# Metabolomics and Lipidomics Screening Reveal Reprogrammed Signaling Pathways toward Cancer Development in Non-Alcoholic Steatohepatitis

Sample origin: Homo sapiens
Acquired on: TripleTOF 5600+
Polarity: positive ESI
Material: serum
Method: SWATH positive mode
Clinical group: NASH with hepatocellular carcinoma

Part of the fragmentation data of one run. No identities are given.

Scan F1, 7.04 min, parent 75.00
Ion m/z, intensity
53.002, 13
53.037, 5
54.001, 2
56.049, 4
56.966, 2
57.033, 2
57.937, 2
58.062, 5
59.048, 100
60.048, 11
60.078, 5
61.037, 17
65.041, 5
68.055, 2
69.044, 23
70.062, 7
72.044, 2
72.079, 11
73.063, 3

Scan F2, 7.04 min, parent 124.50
Ion m/z, intensity
53.039, 4
55.054, 11
56.049, 4
58.066, 69
59.050, 23
59.073, 18
65.038, 17
67.054, 6
69.070, 3
70.065, 8
72.081, 8
73.064, 8
77.038, 9
79.054, 7
80.048, 4
83.105, 4
84.082, 4
84.962, 5
91.055, 8
93.066, 7
105.069, 7
106.067, 4
107.082, 6
108.083, 11
109.077, 6
109.100, 6
110.066, 4
114.093, 15
115.058, 7
116.068, 5
116.101, 5
117.073, 4
118.086, 100
119.089, 12
120.084, 6
121.029, 11

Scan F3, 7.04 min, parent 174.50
Ion m/z, intensity
55.055, 24
65.039, 31
69.070, 27
70.065, 54
77.040, 43
79.056, 32
84.081, 27
84.959, 36
91.054, 51
105.073, 37
107.050, 30
115.057, 45
117.063, 44
120.083, 45
121.028, 30
128.055, 37
128.107, 25
130.077, 27
135.043, 76
142.066, 28
143.074, 29
144.081, 30
148.061, 26
149.023, 100
154.067, 29
157.079, 42
158.093, 49
159.074, 26
160.096, 28
161.095, 33
162.108, 96
163.038, 29
163.119, 25
169.132, 25
170.097, 48
171.096, 34

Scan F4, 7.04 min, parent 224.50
Ion m/z, intensity
59.061, 10
60.082, 7
77.040, 3
91.055, 3
115.053, 11
116.059, 3
117.062, 9
118.065, 38
119.072, 4
130.065, 16
131.074, 3
132.078, 6
137.096, 3
142.066, 12
143.074, 12
144.080, 24
145.086, 6
146.060, 76
147.062, 13
149.023, 11
159.067, 5
159.091, 9
160.077, 3
165.056, 5
170.060, 27
171.064, 3
183.094, 3
188.071, 100
189.074, 21
200.119, 3
201.104, 4
205.159, 15
211.140, 3
217.107, 5
219.173, 3
220.184, 5

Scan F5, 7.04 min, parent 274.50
Ion m/z, intensity
57.068, 3
120.079, 2
121.029, 5
133.086, 3
136.067, 2
149.022, 100
150.025, 11
151.026, 2
152.107, 2
158.150, 2
163.074, 2
188.073, 2
195.117, 2
201.048, 2
203.111, 3
205.084, 8
210.054, 2
226.021, 3
229.212, 2
237.163, 3
239.153, 4
247.103, 2
251.083, 2
251.173, 2
255.170, 3
258.107, 2
258.190, 2
259.114, 2
261.123, 3
263.144, 3
265.155, 3
267.151, 2
268.107, 5
269.120, 4
269.185, 3
270.279, 3

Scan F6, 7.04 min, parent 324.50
Ion m/z, intensity
87.044, 4
89.059, 43
103.039, 3
131.069, 5
133.086, 70
134.090, 7
151.095, 4
163.095, 3
175.096, 5
177.113, 40
178.115, 4
188.069, 4
195.119, 5
197.928, 3
221.138, 11
227.102, 3
231.058, 23
239.151, 10
246.124, 3
247.148, 5
255.109, 3
265.166, 3
271.090, 3
283.176, 16
294.125, 6
297.155, 3
302.208, 3
305.154, 4
308.195, 3
309.193, 7
313.141, 3
314.132, 100
315.135, 24
316.132, 3
316.175, 3
321.135, 4

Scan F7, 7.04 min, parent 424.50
Ion m/z, intensity
133.086, 26
149.026, 20
175.095, 17
207.031, 21
221.088, 19
227.049, 16
239.148, 16
295.107, 24
314.126, 22
338.094, 17
346.160, 22
351.205, 23
357.095, 15
372.074, 19
384.080, 22
400.214, 15
401.122, 24
401.239, 26
403.171, 19
404.220, 40
405.153, 43
406.167, 18
407.153, 16
407.259, 16
409.210, 41
411.225, 45
412.226, 23
413.265, 17
414.056, 36
415.099, 100
416.075, 27
417.096, 21
418.268, 17
420.131, 16
420.192, 30
421.114, 37

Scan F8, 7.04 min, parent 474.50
Ion m/z, intensity
120.080, 39
147.067, 25
184.075, 26
207.033, 15
221.084, 28
233.166, 52
261.158, 36
281.048, 15
295.103, 15
341.017, 77
342.016, 27
369.123, 25
429.091, 35
430.089, 23
445.123, 74
445.256, 33
446.124, 30
447.120, 18
453.168, 18
453.240, 100
453.746, 27
454.155, 36
454.241, 22
455.175, 23
459.183, 15
461.183, 16
461.259, 15
462.147, 18
462.257, 18
463.155, 19
463.286, 25
464.237, 19
465.169, 15
467.185, 17
469.197, 34
472.224, 19

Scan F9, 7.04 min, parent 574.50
Ion m/z, intensity
152.015, 9
241.036, 21
368.134, 11
371.099, 8
371.228, 16
396.040, 20
409.196, 10
545.272, 8
553.241, 37
554.248, 11
555.053, 36
555.240, 100
555.331, 10
556.072, 13
556.241, 34
557.041, 12
557.225, 10
557.270, 21
558.268, 16
559.272, 42
560.247, 13
560.302, 12
561.267, 47
562.266, 20
563.264, 16
564.297, 38
567.214, 12
569.216, 66
570.223, 28
571.237, 27
572.338, 26

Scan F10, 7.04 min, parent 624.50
Ion m/z, intensity
89.060, 5
133.087, 14
177.113, 8
221.086, 3
221.141, 4
287.135, 2
355.070, 8
356.079, 2
357.070, 2
368.139, 2
371.233, 2
415.255, 77
416.261, 17
417.260, 4
437.233, 11
438.237, 2
453.214, 24
454.214, 6
455.214, 3
531.321, 2
601.250, 3
608.314, 100
609.318, 40
610.181, 15
610.314, 14
611.182, 6
611.321, 3
612.184, 5
613.167, 2
613.269, 25
614.275, 9
614.359, 2
615.268, 6
616.371, 22
617.370, 9
618.377, 2

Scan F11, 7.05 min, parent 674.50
Ion m/z, intensity
112.897, 6
341.018, 13
368.141, 10
429.087, 9
430.090, 8
506.036, 6
571.268, 6
616.367, 25
617.387, 11
630.328, 6
638.360, 15
651.224, 35
652.237, 12
652.332, 15
653.355, 6
654.248, 6
654.325, 63
655.239, 6
655.341, 32
656.360, 100
657.365, 42
658.374, 13
659.284, 12
660.281, 14
661.274, 10
666.336, 7
667.196, 33
667.389, 11
668.206, 9
668.362, 13
669.194, 7
670.318, 10
670.358, 25
671.306, 14
671.369, 12
672.331, 68

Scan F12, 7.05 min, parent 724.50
Ion m/z, intensity
112.895, 13
368.141, 100
369.139, 34
384.116, 35
385.125, 15
638.327, 13
701.254, 27
701.471, 11
703.247, 21
705.297, 18
707.227, 14
709.427, 14
710.274, 22
710.329, 14
710.373, 19
710.875, 14
711.206, 27
711.383, 23
711.466, 11
713.283, 90
714.283, 32
715.260, 17
715.326, 16
715.424, 16
716.296, 27
718.322, 18
719.334, 24
721.360, 15
721.419, 11
721.886, 14
722.394, 21

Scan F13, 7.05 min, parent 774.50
Ion m/z, intensity
368.151, 15
727.455, 13
744.449, 12
745.386, 12
750.422, 26
751.436, 31
752.390, 18
753.429, 21
754.428, 9
755.372, 12
756.388, 33
757.395, 19
757.600, 14
758.221, 51
758.406, 51
759.228, 39
760.217, 23
760.412, 12
761.224, 36
763.315, 12
764.425, 14
765.408, 100
766.397, 50
767.444, 78
768.423, 33
768.547, 12
768.660, 9
769.406, 37
770.419, 16
772.584, 14

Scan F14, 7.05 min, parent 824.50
Ion m/z, intensity
551.492, 29
628.468, 47
749.417, 34
785.481, 35
801.305, 29
801.396, 57
803.307, 46
804.381, 43
804.538, 35
805.308, 35
808.372, 35
808.512, 28
809.409, 43
810.447, 57
811.430, 61
811.604, 28
812.401, 100
813.359, 36
814.374, 43
814.494, 39
815.209, 29
815.453, 29
816.295, 43
817.690, 29
819.220, 29
819.385, 50
820.309, 29
821.401, 29
824.497, 50

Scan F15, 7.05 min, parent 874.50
Ion m/z, intensity
112.893, 36
513.960, 29
577.507, 77
578.494, 36
586.504, 36
764.361, 53
820.330, 36
822.337, 37
850.357, 43
851.696, 68
852.041, 66
852.293, 47
852.375, 100
852.730, 56
853.453, 75
853.807, 43
854.392, 81
854.487, 88
858.472, 31
859.031, 37
859.358, 44
860.676, 56
861.368, 50
861.520, 47
863.394, 50
864.748, 56
865.021, 38
865.693, 60
865.803, 31
866.057, 57
866.365, 35
867.371, 56
868.400, 57
868.538, 41
869.397, 31

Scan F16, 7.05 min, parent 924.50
Ion m/z, intensity
112.897, 3
250.917, 4
612.602, 4
870.714, 3
883.302, 4
902.536, 4
903.487, 6
903.563, 4
905.491, 100
906.293, 4
906.486, 62
907.270, 8
907.411, 3
907.479, 13
908.240, 10
908.487, 8
909.418, 4
909.524, 4
910.351, 4
911.502, 5
911.856, 3
912.487, 3
914.386, 4
914.471, 4
915.191, 3
916.389, 5
917.724, 3
919.154, 3
919.458, 6
919.716, 14
920.422, 4
921.356, 5
921.540, 4
922.170, 3
922.314, 4
922.801, 5

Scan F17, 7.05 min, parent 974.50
Ion m/z, intensity
112.897, 26
250.916, 43
786.337, 30
900.628, 32
915.719, 32
919.561, 32
925.892, 33
934.489, 33
950.426, 58
953.057, 58
953.232, 33
953.455, 50
957.899, 66
958.410, 99
959.258, 33
960.428, 62
961.851, 83
962.187, 41
962.535, 42
963.513, 59
966.419, 42
968.457, 33
971.418, 80
972.357, 67
972.589, 100

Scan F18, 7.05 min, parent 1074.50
Ion m/z, intensity
112.894, 42
114.889, 37
657.247, 43
728.735, 37
894.316, 41
950.783, 42
985.433, 43
1018.917, 43
1021.660, 43
1027.971, 54
1041.043, 44
1052.552, 67
1053.328, 44
1056.286, 55
1057.682, 55
1059.786, 88
1062.302, 44
1062.455, 67
1064.502, 66
1064.817, 55
1065.816, 50
1068.428, 89
1068.692, 78
1069.500, 33
1070.431, 50
1071.283, 67
1072.749, 100

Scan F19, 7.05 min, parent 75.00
Ion m/z, intensity
51.023, 2
52.030, 3
53.003, 22
53.039, 6
55.055, 4
56.050, 4
56.966, 1
57.033, 1
58.057, 1
58.068, 1
58.992, 6
59.050, 100
60.045, 3
60.064, 4
61.030, 7
61.040, 3
63.998, 2
65.042, 3
67.055, 2
69.045, 12
70.065, 17
72.082, 4
73.065, 3

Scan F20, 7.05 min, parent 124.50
Ion m/z, intensity
55.054, 6
56.050, 4
58.030, 4
58.066, 68
59.050, 17
59.073, 18
61.038, 4
65.039, 12
70.065, 10
72.083, 5
73.066, 10
77.040, 7
79.055, 5
80.946, 3
81.068, 4
84.044, 3
84.081, 5
84.960, 3
91.054, 10
93.036, 3
93.060, 3
94.065, 3
97.066, 3
98.098, 6
109.011, 4
113.099, 3
114.067, 5
114.093, 10
115.065, 10
116.070, 4
117.063, 4
118.087, 100
119.090, 8
120.086, 8
121.030, 11
121.075, 3

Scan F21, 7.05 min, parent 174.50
Ion m/z, intensity
65.039, 18
67.055, 18
69.070, 18
70.065, 27
77.040, 16
79.054, 21
84.081, 19
84.961, 19
91.055, 34
93.066, 16
105.072, 24
107.050, 16
115.055, 36
118.065, 24
120.081, 32
126.094, 20
128.055, 28
128.108, 22
133.068, 22
134.063, 17
135.045, 50
135.100, 24
138.059, 21
146.059, 38
149.025, 92
150.029, 21
156.104, 20
158.096, 16
159.080, 16
162.114, 100
163.043, 35
163.123, 20
164.057, 17
166.081, 20
169.131, 21
170.094, 22

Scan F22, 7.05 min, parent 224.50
Ion m/z, intensity
59.059, 13
60.080, 6
91.052, 5
111.116, 3
115.054, 9
117.063, 11
118.063, 34
119.067, 5
120.078, 3
129.069, 3
130.063, 17
131.069, 3
132.080, 6
133.095, 4
142.064, 10
143.070, 9
144.080, 19
145.092, 5
146.059, 62
147.061, 11
149.022, 13
159.066, 5
159.090, 6
160.073, 4
165.050, 3
170.058, 22
171.060, 4
177.054, 4
188.070, 100
189.072, 18
201.110, 3
205.156, 13
209.116, 3
217.102, 4
219.168, 4
220.180, 7

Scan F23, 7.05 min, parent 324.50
Ion m/z, intensity
89.058, 41
131.065, 3
133.085, 61
134.089, 4
163.095, 3
177.112, 28
178.112, 3
188.071, 3
189.089, 2
209.095, 2
221.140, 8
231.057, 25
232.059, 5
239.150, 8
246.128, 4
247.140, 3
265.165, 3
271.093, 3
273.096, 3
283.175, 11
284.177, 3
294.124, 6
295.134, 3
297.150, 4
301.135, 3
302.192, 2
303.125, 3
305.150, 3
307.153, 3
309.185, 4
314.130, 100
315.130, 25
316.135, 4
317.118, 5
319.139, 2
321.133, 6

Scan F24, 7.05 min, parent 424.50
Ion m/z, intensity
87.045, 15
89.060, 19
126.011, 25
133.086, 25
149.031, 24
173.083, 18
177.116, 15
195.125, 21
217.105, 15
221.088, 20
295.100, 24
314.126, 14
338.090, 15
341.025, 16
346.155, 23
351.201, 24
370.069, 17
384.079, 26
400.238, 14
401.127, 33
401.235, 35
403.147, 16
404.213, 44
405.154, 52
407.144, 17
409.204, 44
411.222, 60
414.053, 35
415.097, 100
415.210, 22
416.109, 20
416.213, 17
417.099, 30
419.183, 14
420.195, 25
421.112, 39

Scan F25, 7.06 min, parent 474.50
Ion m/z, intensity
120.079, 38
147.064, 27
175.120, 21
184.077, 29
207.030, 22
221.085, 28
233.164, 55
261.157, 45
281.050, 21
295.101, 29
341.015, 84
342.019, 21
369.125, 29
429.090, 43
430.085, 28
431.090, 25
445.117, 94
445.260, 71
446.120, 39
447.128, 23
451.176, 24
453.159, 23
453.241, 100
453.744, 48
454.150, 32
454.246, 22
459.174, 36
461.274, 19
462.259, 30
463.289, 90
464.235, 49
464.297, 26
465.187, 22
466.206, 20
469.201, 63
472.218, 22

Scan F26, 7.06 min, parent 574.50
Ion m/z, intensity
241.037, 9
368.136, 8
371.113, 9
396.044, 33
417.212, 13
506.293, 7
529.264, 7
543.252, 7
551.214, 12
553.207, 9
553.257, 27
554.243, 14
555.057, 44
555.234, 100
556.242, 35
557.055, 10
557.217, 14
557.280, 17
558.256, 7
559.226, 8
559.294, 25
561.264, 25
562.270, 15
564.289, 27
566.294, 10
567.218, 8
568.223, 12
569.216, 59
571.235, 35
571.505, 7
572.233, 11
572.353, 15

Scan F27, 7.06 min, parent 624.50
Ion m/z, intensity
89.060, 4
133.087, 12
177.113, 8
221.086, 2
221.137, 3
327.202, 2
355.070, 8
356.076, 3
415.255, 69
416.259, 17
417.262, 3
437.234, 13
438.243, 3
453.212, 26
454.216, 7
455.212, 3
531.318, 2
598.383, 2
601.269, 3
608.315, 100
609.322, 35
610.190, 11
610.313, 13
611.189, 8
611.317, 3
612.192, 5
612.317, 3
613.199, 4
613.267, 24
614.284, 9
615.278, 6
616.264, 2
616.374, 27
617.371, 10
618.359, 3
622.292, 5

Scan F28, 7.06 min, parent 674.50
Ion m/z, intensity
341.024, 10
342.016, 6
355.069, 7
429.094, 14
430.105, 7
575.281, 9
616.375, 20
618.401, 7
651.227, 34
652.264, 19
653.233, 23
654.332, 91
655.337, 43
656.356, 100
657.370, 46
658.344, 23
659.291, 15
659.403, 9
660.312, 10
661.442, 6
662.360, 9
667.212, 16
667.355, 6
668.339, 10
669.201, 11
669.327, 8
670.325, 20
670.378, 13
671.326, 25
671.427, 8
672.334, 75

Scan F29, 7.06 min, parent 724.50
Ion m/z, intensity
368.137, 100
369.137, 20
384.111, 24
638.338, 16
642.388, 16
667.199, 22
676.311, 19
695.417, 33
701.280, 45
702.234, 21
703.289, 23
705.292, 43
708.342, 33
709.296, 20
710.247, 45
710.353, 24
710.894, 29
711.381, 17
712.366, 30
713.295, 86
713.383, 18
714.289, 37
715.276, 37
715.347, 19
716.310, 24
717.404, 20
719.322, 31
721.382, 27
721.659, 23

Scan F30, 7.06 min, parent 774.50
Ion m/z, intensity
495.117, 14
725.420, 30
726.424, 22
727.442, 47
735.338, 22
742.431, 16
743.434, 21
744.434, 16
750.435, 25
751.423, 35
753.385, 26
754.373, 24
754.442, 15
755.411, 31
756.389, 20
756.422, 15
758.215, 38
758.418, 47
759.218, 27
759.263, 18
759.406, 20
760.184, 23
761.297, 32
762.196, 18
762.364, 18
763.224, 17
765.331, 15
765.411, 96
766.399, 30
766.441, 13
767.430, 100
768.406, 20
768.452, 18
769.373, 24
769.434, 37
772.304, 18
